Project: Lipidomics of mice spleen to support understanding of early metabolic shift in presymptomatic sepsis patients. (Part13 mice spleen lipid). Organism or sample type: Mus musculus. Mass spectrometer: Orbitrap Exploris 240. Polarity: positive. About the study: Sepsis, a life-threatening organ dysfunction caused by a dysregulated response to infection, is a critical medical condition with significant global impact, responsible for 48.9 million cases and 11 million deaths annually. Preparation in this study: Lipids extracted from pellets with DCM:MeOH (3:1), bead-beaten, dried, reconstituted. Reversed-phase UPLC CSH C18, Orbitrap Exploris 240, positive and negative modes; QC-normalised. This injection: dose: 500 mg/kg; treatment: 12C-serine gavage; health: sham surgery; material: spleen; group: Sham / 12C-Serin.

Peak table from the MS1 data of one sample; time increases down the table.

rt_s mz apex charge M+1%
485 746.173 6.6e5 1 62
485 766.492 4.9e5 - -
485 231.064 3.8e5 - -
485 812.546 3.4e5 - -
485 654.125 6.6e5 - -
485 769.549 4.4e5 - -
485 872.472 3.1e5 - -
486 368.425 3.2e5 - -
487 788.517 9.1e5 1 42
487 906.608 6.8e5 1 59
487 796.584 1.6e6 1 42
488 692.559 2.0e6 - -
488 396.332 2.3e5 - -
488 554.175 2.1e5 - -
488 396.284 2.0e5 - -
488 795.607 1.8e5 - -
488 905.553 1.7e5 - -
489 817.192 2.0e6 1 72
489 858.185 1.9e6 - -
489 898.276 7.7e5 1 45
489 820.193 7.1e5 1 47
489 866.245 4.0e5 - -
489 837.564 3.7e5 1 68
489 746.156 3.1e5 - -
489 602.447 2.0e5 - -
490 693.562 8.9e5 1 31
490 791.571 6.2e5 - -
490 867.247 3.6e5 1 70
490 468.389 2.9e5 - -
490 868.644 2.9e5 - -
490 878.245 2.8e5 - -
490 873.159 2.1e6 1 83
490 719.532 2.5e5 - -
491 859.184 1.7e6 1 59
491 897.277 1.4e6 - -
491 912.292 1.3e6 1 44
491 792.552 8.1e5 - -
491 666.603 3.3e5 - -
491 879.242 3.2e5 - -
491 931.215 2.4e5 - -
492 738.504 4.8e5 1 44
492 893.257 2.9e5 - -
492 747.153 2.7e5 1 55
492 774.589 2.3e5 - -
492 476.306 2.1e5 - -
492 751.601 2.0e5 - -
492 832.582 4.6e5 1 49
492 840.587 4.3e5 1 52
492 761.203 2.0e5 - -
493 1194.167 2.0e5 1 70
494 793.554 4.7e5 1 34
494 1222.199 3.4e5 - -
494 788.557 5.9e5 - -
494 1164.138 4.8e5 1 108
494 647.458 3.2e5 1 56
494 1220.199 2.9e5 1 101
496 806.567 1.5e6 1 48
496 694.619 3.4e5 - -
496 822.539 3.2e5 1 53
496 772.518 3.0e5 - -
496 987.219 2.0e5 1 59
496 822.454 1.7e5 - -
496 821.617 6.1e5 1 38
496 371.240 4.8e5 1 19
496 854.462 4.2e5 1 47
496 769.589 3.5e5 - -
496 1223.198 2.8e5 - -
496 789.560 2.5e5 - -
496 274.274 2.1e5 - -
496 716.438 2.0e5 - -
497 741.195 1.0e6 1 76
497 786.477 6.4e5 1 45
497 792.493 3.9e5 1 48
497 797.161 2.1e5 1 76
498 770.510 1.7e6 1 54
498 804.264 8.8e5 1 78
498 818.279 5.0e5 1 83
498 1104.171 3.3e5 1 109
498 236.168 2.1e5 - -
498 832.476 2.1e5 1 57
498 986.221 1.9e5 - -
498 1496.049 1.9e5 1 111
498 781.188 1.8e5 1 71
498 832.295 2.3e5 1 73
499 910.632 2.6e5 1 59
499 524.504 2.6e5 1 41
499 967.290 2.3e5 - -
500 506.493 2.1e5 1 37
500 546.486 1.9e5 1 44
500 910.219 6.3e5 1 89
500 914.204 2.1e5 1 50
500 228.105 2.0e5 - -
501 700.235 1.2e6 1 64
501 966.291 2.4e5 - -
502 968.261 2.8e5 1 73
502 860.617 7.8e5 1 57
504 940.229 1.7e5 - -
505 836.198 2.0e5 1 83
506 778.538 4.5e5 1 50
507 814.560 1.8e6 1 52
507 838.560 5.9e5 1 54
507 764.520 2.4e5 1 53
508 792.553 1.1e6 1 54
508 638.270 1.1e6 1 54
511 852.250 2.1e5 - -
512 796.527 3.2e5 1 54
513 844.622 2.5e5 1 61
514 596.169 1.5e6 1 55
516 822.600 5.6e5 1 60
517 724.528 3.4e5 1 53
517 779.614 3.4e5 1 47
519 742.575 4.6e5 1 51
520 790.572 6.6e5 1 51
520 982.185 7.7e5 1 84
520 703.236 1.7e5 1 50
521 954.154 1.5e6 1 84
521 1010.216 7.0e5 1 90
521 996.201 3.9e5 1 86
521 975.082 1.7e5 1 76
522 750.544 2.1e6 1 50
522 852.231 2.7e5 1 83
522 876.183 2.0e5 - -
522 1074.288 1.9e5 1 105
522 877.181 1.8e5 - -
522 910.218 3.6e5 1 90
523 700.235 8.6e5 1 66
523 288.922 2.0e5 - -
524 875.182 2.5e5 - -
524 880.261 1.9e5 1 80
524 1076.286 1.7e5 1 70
526 752.661 3.7e5 1 49
527 711.566 5.2e5 1 45
529 932.622 4.0e5 1 63
529 760.199 1.8e5 - -
530 878.559 2.5e5 1 51
530 766.538 1.1e6 1 50
530 745.555 1.7e5 - -
532 674.511 2.1e5 - -
532 742.538 1.3e6 1 44
532 794.703 3.0e5 - -
534 800.559 5.5e5 1 52
536 816.588 2.0e6 1 51
536 797.616 1.6e6 - -
536 831.465 2.2e5 - -
536 892.431 2.0e5 - -
537 1160.232 7.7e5 1 113
537 371.240 5.4e5 1 26
537 1132.201 4.1e5 1 84
537 799.604 3.8e5 1 29
537 1148.217 2.4e5 1 55
537 889.642 2.0e5 - -
538 1104.171 1.9e6 1 95
538 768.494 5.8e5 - -
538 908.613 2.4e5 1 51
538 849.561 2.2e5 - -
538 1146.215 2.0e5 1 88
538 1448.048 1.1e6 1 80
538 762.476 8.3e5 1 47
538 808.480 4.0e5 1 48
538 704.519 2.1e5 - -
538 852.249 2.0e5 - -
539 832.584 1.7e6 1 48
539 830.463 4.6e5 - -
539 842.604 2.3e5 - -
540 848.557 3.8e5 - -
540 769.497 2.4e5 - -
540 813.610 7.9e5 - -
540 728.539 2.3e5 - -
541 753.585 1.1e6 1 46
541 968.294 2.5e5 - -
541 536.201 1.7e5 - -
542 766.573 1.1e6 1 44
542 1073.235 2.1e5 - -
542 891.211 1.2e6 - -
542 892.214 1.1e6 1 83
542 982.313 6.3e5 1 96
542 872.555 3.8e5 1 68
542 909.227 3.2e5 - -
542 1100.270 2.4e5 1 103
542 936.569 1.9e5 - -
543 954.282 6.3e5 1 71
543 1474.065 2.1e5 - -
543 970.296 1.9e5 - -
543 926.251 1.6e6 1 91
543 714.250 1.1e6 1 51
543 749.024 2.7e5 - -
543 610.185 2.4e5 - -
543 819.282 2.2e5 - -
543 1476.069 1.7e5 - -
544 856.583 1.5e6 1 49
544 239.149 3.2e5 - -
544 892.538 2.8e5 - -
544 242.121 2.2e5 - -
545 570.457 2.7e5 - -
545 1458.089 1.2e6 1 61
545 798.601 9.6e5 - -
545 910.221 5.0e5 1 58
545 702.213 2.6e5 - -
545 788.492 2.5e5 - -
545 424.364 2.4e5 - -
545 354.285 2.3e5 - -
545 438.379 2.3e5 - -
546 768.552 1.4e6 1 52
546 1045.203 1.1e6 1 89
546 759.567 1.0e6 - -
546 792.554 9.9e5 1 49
546 761.534 5.3e5 2 91
547 1480.620 6.2e5 - -
547 757.052 1.4e6 - -
547 1044.203 1.1e6 - -
547 1154.815 9.2e5 - -
547 734.410 5.4e5 - -
547 793.623 5.0e5 - -
547 1048.203 4.7e5 - -
547 484.385 3.8e5 - -
547 432.281 2.5e5 - -
548 818.524 1.7e6 - -
548 754.046 1.7e6 - -
548 386.762 9.4e5 - -
548 787.537 5.8e5 2 145
548 747.062 5.5e5 - -
548 512.416 4.0e5 - -
548 227.450 3.4e5 - -
548 744.545 3.1e5 - -
548 855.529 2.8e5 - -
548 842.530 2.7e5 - -
549 824.542 1.7e6 - -
549 1112.338 1.2e6 2 140
549 203.086 1.2e6 - -
549 1120.322 1.1e6 2 113
549 1490.112 9.1e5 1 91
549 1123.333 7.9e5 2 96
549 1185.808 5.9e5 - -
549 814.513 5.0e5 - -
549 1479.122 4.6e5 2 245
549 770.561 4.1e5 - -
549 894.551 3.6e5 - -
549 1484.104 2.1e6 1 100
549 886.512 7.8e5 1 49
549 1487.114 7.7e5 1 89
549 735.437 4.9e5 - -
549 1132.327 3.2e5 - -
549 451.741 3.1e5 - -
550 860.614 2.1e6 1 44
550 745.558 1.9e6 2 113
550 1146.329 1.1e6 2 117
550 807.661 9.1e5 1 56
550 819.524 7.3e5 - -
550 890.530 6.8e5 - -
550 823.634 5.8e5 - -
550 1128.814 5.7e5 2 80
550 1155.322 5.7e5 - -
550 387.263 5.0e5 - -
550 892.534 3.8e5 - -
550 803.549 3.5e5 - -
551 838.625 9.1e5 - -
551 825.544 7.9e5 - -
551 841.527 6.5e5 - -
551 918.524 6.2e5 - -
551 893.540 5.7e5 - -
551 1148.333 4.0e5 - -
551 961.528 3.5e5 - -
551 476.307 1.9e5 - -
551 811.707 3.3e5 - -
552 762.543 4.9e5 - -
552 891.538 4.6e5 - -
552 780.555 3.7e5 - -
552 808.495 3.4e5 - -
552 951.503 3.3e5 - -
552 948.480 2.9e5 - -
552 821.535 2.4e5 - -
553 862.553 4.0e5 - -
553 854.517 2.4e5 - -
553 490.425 1.6e6 1 36
553 473.399 9.3e5 - -
553 595.245 3.6e5 1 62
553 878.523 2.7e5 - -
553 919.525 2.2e5 - -
554 546.488 8.2e5 1 38
554 518.457 7.2e5 - -
554 792.588 7.0e5 1 46
554 810.705 5.1e5 - -
554 788.484 2.3e5 - -
554 528.411 2.3e5 - -
554 753.612 2.0e5 - -
554 859.603 1.8e5 - -
555 532.473 4.1e5 1 55
555 594.242 7.0e5 - -
555 894.184 3.7e5 - -
555 236.168 2.6e5 - -
555 770.062 2.2e5 - -
555 897.185 1.9e5 - -
556 540.446 1.9e5 - -
556 636.555 1.7e5 - -
558 766.549 2.0e5 - -
558 1250.883 1.9e5 - -
558 1224.856 1.8e5 - -
559 1194.817 1.2e6 1 84
559 1215.747 9.3e5 1 75
559 1199.771 3.9e5 1 80
559 563.466 1.8e5 - -
560 776.560 1.3e6 1 59
560 1222.848 4.0e5 1 79
560 1236.858 2.6e5 1 79
560 767.052 1.7e5 - -
561 862.633 9.1e5 1 52
561 821.205 1.8e5 1 72
562 913.528 2.3e5 - -
562 760.238 6.2e5 1 78
562 708.580 1.9e5 - -
563 801.548 2.0e5 - -
564 783.067 3.9e5 - -
564 748.529 2.3e5 1 70
564 706.574 1.5e6 1 41
564 224.128 9.2e5 - -
564 818.641 4.0e5 - -
564 867.543 3.8e5 1 36
564 977.515 2.0e5 - -
565 844.537 8.7e5 1 51
565 834.219 7.4e5 1 79
565 916.548 5.7e5 1 49
565 780.063 4.9e5 - -
565 912.528 4.7e5 - -
565 944.540 4.4e5 1 52
565 919.558 3.5e5 - -
565 771.573 2.9e5 1 68
565 987.547 2.7e5 - -
565 814.554 1.7e5 - -
566 850.557 6.5e5 1 60
566 399.770 5.8e5 2 46
566 772.074 4.6e5 - -
566 840.526 3.3e5 - -
566 880.533 2.7e5 1 80
566 440.358 2.1e5 - -
566 819.635 3.8e5 - -
566 702.536 3.1e5 - -
566 1185.857 2.3e5 2 105
566 980.517 2.0e5 - -
567 761.470 3.5e5 - -
567 239.149 2.2e5 - -
567 565.353 1.7e5 - -
568 757.621 8.8e5 1 46
568 1104.171 7.9e5 1 99
568 779.559 4.5e5 - -
568 833.672 4.0e5 - -
568 920.561 2.8e5 - -
568 464.748 2.0e5 - -
568 1159.350 1.8e5 2 153
568 851.253 3.9e5 - -
568 304.300 3.0e5 - -
568 840.210 2.5e5 - -
568 813.551 2.4e5 2 77
569 730.539 3.7e5 1 67
569 839.211 2.9e5 - -
569 845.291 2.7e5 - -
569 1161.234 2.4e5 - -
569 496.421 2.3e5 - -
569 760.417 2.0e5 - -
569 600.466 1.8e5 - -
570 956.280 7.2e5 - -
570 798.599 4.0e5 1 45
570 818.200 3.0e5 - -
570 1162.234 3.0e5 - -
570 971.296 2.0e5 - -
570 834.679 1.9e5 - -
570 886.632 1.8e5 - -
570 741.194 5.7e5 1 76
570 859.306 3.4e5 - -
570 949.180 2.2e5 - -
570 985.237 1.9e5 - -
571 874.343 8.7e5 1 84
571 801.160 4.8e5 1 80
571 841.208 2.2e5 - -
572 928.249 2.1e6 - -
572 927.250 2.0e6 - -
572 982.312 1.1e6 - -
572 891.211 7.1e5 1 72
572 860.329 6.7e5 1 80
572 762.549 5.4e5 - -
572 864.265 4.4e5 - -
572 865.266 4.1e5 1 64
572 819.178 3.9e5 1 80
572 968.294 3.7e5 1 96
572 299.062 2.8e5 - -
572 931.201 2.5e5 - -
572 958.278 2.3e5 - -
572 775.544 1.8e5 - -
572 954.282 9.1e5 1 91
572 690.263 3.6e5 - -
572 947.181 2.6e5 1 84
572 669.335 2.0e5 - -
572 359.029 2.0e5 - -
572 355.070 1.9e5 - -
572 910.226 1.8e5 1 92
573 258.098 1.9e5 - -
573 819.199 1.9e5 - -
574 783.638 1.1e6 1 49
574 929.247 1.1e6 1 48
574 983.313 9.8e5 1 85
574 957.279 4.0e5 - -
